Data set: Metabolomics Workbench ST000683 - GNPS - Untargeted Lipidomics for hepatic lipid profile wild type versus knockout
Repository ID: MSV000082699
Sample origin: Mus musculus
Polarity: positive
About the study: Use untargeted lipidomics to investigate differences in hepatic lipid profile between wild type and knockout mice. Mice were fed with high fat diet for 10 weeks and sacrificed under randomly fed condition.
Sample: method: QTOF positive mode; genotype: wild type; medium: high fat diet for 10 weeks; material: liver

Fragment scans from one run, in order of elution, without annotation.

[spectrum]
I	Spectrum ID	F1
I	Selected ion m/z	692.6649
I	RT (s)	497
mz, Relative intensity
657.5730, 999
675.5845, 965
577.5157, 468
340.2926, 324
392.3231, 267
339.2890, 185
341.2957, 174
393.3275, 154
414.2730, 145
573.4827, 129
421.3330, 123
395.3213, 119
59.0620, 108
368.3213, 95
413.2658, 95
364.2924, 74
391.3332, 60
369.3364, 57

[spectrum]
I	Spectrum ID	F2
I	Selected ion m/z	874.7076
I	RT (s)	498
mz, Relative intensity
816.7044, 999
575.5031, 222
601.5191, 181
577.5160, 163
184.0729, 126
603.4596, 109
815.7063, 73
547.4668, 58
629.4805, 55
839.6704, 53
603.5300, 51
857.7375, 36
577.4474, 33

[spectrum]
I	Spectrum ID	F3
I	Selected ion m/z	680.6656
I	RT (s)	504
mz, Relative intensity
680.6647, 999
663.4536, 564
59.0634, 194
607.3899, 181
551.3305, 113
495.2664, 96
604.6008, 61
381.3003, 42
439.2066, 26
264.2707, 24
662.6450, 20

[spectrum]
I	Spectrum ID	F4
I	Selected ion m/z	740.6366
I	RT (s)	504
mz, Relative intensity
740.6310, 999
467.3748, 355
599.5067, 157
551.5094, 143
395.3509, 74
577.5253, 49
723.5982, 27
395.3175, 27
579.5191, 25
453.3630, 23
439.3323, 21
119.0271, 20
565.5309, 20
313.2700, 19
623.4935, 15
705.5812, 15
385.2724, 15
625.5175, 15

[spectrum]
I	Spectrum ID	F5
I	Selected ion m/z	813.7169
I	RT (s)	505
mz, Relative intensity
184.0731, 999
795.6873, 717
633.6365, 256
264.2669, 94
628.5376, 68
615.6260, 66
265.2716, 54
651.6524, 40
632.6311, 39
185.0764, 37
672.6437, 36

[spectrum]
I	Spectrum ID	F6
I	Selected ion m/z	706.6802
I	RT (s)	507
mz, Relative intensity
706.6819, 999
59.0635, 235
630.6212, 117
605.6054, 60
648.6311, 28
264.2696, 26
704.4262, 13
604.6096, 11
612.6087, 10

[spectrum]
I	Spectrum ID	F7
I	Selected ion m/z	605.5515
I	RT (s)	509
mz, Relative intensity
605.5536, 999
264.2682, 150
265.2706, 137
587.5942, 53
282.2792, 25
283.2823, 21
252.2687, 15
575.5917, 15
253.2711, 11
267.2671, 9
603.6183, 9
293.2828, 6
135.1169, 6
247.2396, 6
95.0861, 5

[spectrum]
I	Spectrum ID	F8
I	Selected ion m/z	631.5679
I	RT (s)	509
mz, Relative intensity
264.2685, 999
265.2715, 820
613.6072, 506
282.2780, 158
283.2826, 122
601.6119, 112
252.2675, 87
629.5672, 73
253.2711, 64
293.2837, 62

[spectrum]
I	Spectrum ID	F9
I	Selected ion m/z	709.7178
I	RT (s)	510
mz, Relative intensity
709.7139, 999
88.1131, 274
604.5983, 222
622.6121, 72
264.2657, 40
586.5890, 14
59.0633, 11
707.4453, 10

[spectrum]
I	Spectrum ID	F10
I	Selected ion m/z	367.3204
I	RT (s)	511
mz, Relative intensity
367.3203, 999
88.1134, 307
89.1165, 122
293.2879, 24
322.3081, 20
83.0864, 15
95.0870, 13
135.1152, 13
69.0719, 13
121.1000, 12
280.0984, 11
97.1015, 11
81.0709, 10
55.0573, 10

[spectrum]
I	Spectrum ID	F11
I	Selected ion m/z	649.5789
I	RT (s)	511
mz, Relative intensity
631.6204, 999
264.2687, 233
265.2721, 175
613.6111, 146
262.2527, 95
263.2563, 76
282.2791, 38
601.6104, 37

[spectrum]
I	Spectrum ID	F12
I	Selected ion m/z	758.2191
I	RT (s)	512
mz, Relative intensity
758.2230, 999
184.0736, 265
281.0520, 180
503.1076, 148
429.0877, 106
341.0180, 87
415.0385, 62
355.0717, 56
221.0846, 37
147.0651, 20
207.0324, 16
326.9677, 15
266.9990, 10
756.1639, 8

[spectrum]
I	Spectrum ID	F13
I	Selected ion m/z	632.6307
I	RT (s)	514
mz, Relative intensity
632.6284, 999
614.6240, 281
266.2845, 160
268.2989, 59
284.2949, 27
263.2567, 16
264.2675, 15
265.2717, 14
366.3713, 13
262.2529, 12
286.3124, 9

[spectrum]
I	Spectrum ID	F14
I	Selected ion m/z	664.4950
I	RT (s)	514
mz, Relative intensity
629.5516, 999
496.2754, 724
552.3299, 708
608.3934, 673
646.6428, 413
647.5637, 393
495.2639, 314
341.3063, 269
551.3275, 252
339.2856, 220
59.0632, 212
440.2047, 198
439.2093, 165
337.2715, 162
365.3136, 124
647.6797, 104
363.2864, 103
647.6150, 93

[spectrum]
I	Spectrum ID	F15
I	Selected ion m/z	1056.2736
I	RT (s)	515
mz, Relative intensity
1056.2766, 999
371.1017, 159
355.0702, 130
445.1185, 115
429.0887, 77
603.5320, 44
341.0192, 42
281.0508, 36
605.5513, 31
519.1407, 24
266.9989, 15
503.1090, 15
297.0824, 12
339.2895, 10
1039.8003, 9
601.5251, 7
415.0376, 6
223.0615, 6

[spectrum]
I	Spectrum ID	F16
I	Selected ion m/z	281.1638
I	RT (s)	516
mz, Relative intensity
151.0289, 999
150.0272, 677
149.0235, 504
281.1653, 234
207.0912, 166
121.0286, 62
206.0922, 60
123.0349, 38
122.0332, 38
205.0875, 37

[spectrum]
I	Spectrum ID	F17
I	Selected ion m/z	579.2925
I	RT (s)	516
mz, Relative intensity
301.1414, 999
579.2900, 165

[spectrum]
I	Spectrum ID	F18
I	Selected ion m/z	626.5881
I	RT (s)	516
mz, Relative intensity
626.5965, 999
608.6138, 385
314.2874, 103
266.2856, 40
297.2616, 37
332.2971, 37
578.5837, 25
315.2714, 25
591.5453, 19
267.2757, 14
285.2992, 14
590.6161, 13

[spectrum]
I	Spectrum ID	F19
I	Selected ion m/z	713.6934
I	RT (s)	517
mz, Relative intensity
713.6923, 999
88.1129, 249
626.5809, 71
654.1295, 60
697.3607, 43
657.5760, 37
696.6320, 36
626.6060, 32
89.1128, 27
696.6607, 26
696.5844, 26
552.5120, 26
625.6290, 23
668.6460, 21
697.8640, 19
443.1048, 19
632.6331, 18
705.4713, 14

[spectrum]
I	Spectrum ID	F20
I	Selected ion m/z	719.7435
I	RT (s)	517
mz, Relative intensity
719.7396, 999
618.6094, 704
398.3330, 484
397.3331, 357
602.5181, 353
702.5941, 340
604.5315, 313
446.3297, 269
88.1126, 261
420.3216, 157
600.5040, 155
684.5945, 151
578.5194, 146
419.3194, 146
702.5533, 138
600.6034, 119
422.3314, 111
632.6376, 107

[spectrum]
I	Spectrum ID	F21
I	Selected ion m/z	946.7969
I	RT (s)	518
mz, Relative intensity
929.7383, 999
911.7294, 940
577.5160, 749
655.4955, 312
629.4814, 299
673.5001, 293
893.7245, 268
647.4882, 215
603.5278, 114
578.5161, 101
579.5212, 95
575.4968, 82
601.5133, 78
317.2112, 75
59.0626, 75
799.6558, 73
909.6975, 63
88.1130, 63

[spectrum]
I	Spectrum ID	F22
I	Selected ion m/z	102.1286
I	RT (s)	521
mz, Relative intensity
102.1283, 999
60.0471, 633
60.0838, 299
58.0678, 51
74.0993, 29
84.0826, 21

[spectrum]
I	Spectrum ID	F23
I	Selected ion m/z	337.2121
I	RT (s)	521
mz, Relative intensity
59.0630, 999
337.2133, 590
279.0898, 80

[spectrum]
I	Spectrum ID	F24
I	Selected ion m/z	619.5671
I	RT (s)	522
mz, Relative intensity
264.2682, 999
265.2714, 805
601.6080, 557
250.2520, 187
282.2794, 145
251.2572, 123
283.2812, 116
252.2678, 104
589.6152, 100
253.2706, 75
355.3754, 34

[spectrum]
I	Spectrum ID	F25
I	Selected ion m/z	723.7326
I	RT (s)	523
mz, Relative intensity
723.7346, 999
88.1135, 229
618.6144, 182
663.4525, 167
706.5035, 97
636.6307, 72
607.3900, 46
264.2682, 31
495.2663, 31
551.3250, 29
608.5681, 13
250.2503, 10
600.5985, 9
369.3464, 8
624.6406, 7

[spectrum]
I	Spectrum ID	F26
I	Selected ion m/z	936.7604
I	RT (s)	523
mz, Relative intensity
658.6095, 999
901.7329, 607
573.4877, 217
919.7374, 140
575.5016, 72
621.4845, 59
647.5001, 57
599.4993, 40
591.5032, 39
623.4977, 38
311.2393, 35
907.6859, 34
597.4825, 32
654.4839, 32

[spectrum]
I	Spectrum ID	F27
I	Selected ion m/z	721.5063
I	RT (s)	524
mz, Relative intensity
721.5046, 999
602.5234, 199
424.3510, 135
574.4875, 103
450.3652, 100
422.3344, 97
421.3299, 83
423.3459, 75
449.3629, 44
59.0636, 38
573.4969, 34
704.5883, 30
580.5471, 29
601.5201, 21
703.6880, 16
436.3429, 15
704.6261, 14
719.3098, 13

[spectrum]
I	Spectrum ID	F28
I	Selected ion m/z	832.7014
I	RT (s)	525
mz, Relative intensity
832.6909, 999
815.6707, 240
533.4194, 147
773.5089, 138
184.0731, 121
559.4337, 100
649.5148, 97
577.5184, 67
561.4493, 60
575.5001, 52
797.6685, 45
587.4681, 39
505.3926, 37
549.4861, 28
601.5178, 27
621.4869, 24
535.4471, 21
277.2159, 20

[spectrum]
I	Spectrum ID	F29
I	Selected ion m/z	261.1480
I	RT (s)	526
mz, Relative intensity
98.9760, 999
99.9809, 602
139.9988, 512
201.0651, 301
160.0333, 266
141.0044, 252
159.0350, 229
159.0076, 153
158.9935, 115
141.0441, 108
219.0844, 90
201.0287, 64
244.1191, 47
174.0915, 40

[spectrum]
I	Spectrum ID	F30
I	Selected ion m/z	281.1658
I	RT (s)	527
mz, Relative intensity
151.0280, 999
150.0266, 782
149.0236, 461
281.1638, 231
207.0932, 159
206.0908, 99
122.0327, 41
121.0288, 35
205.0831, 34
123.0342, 32
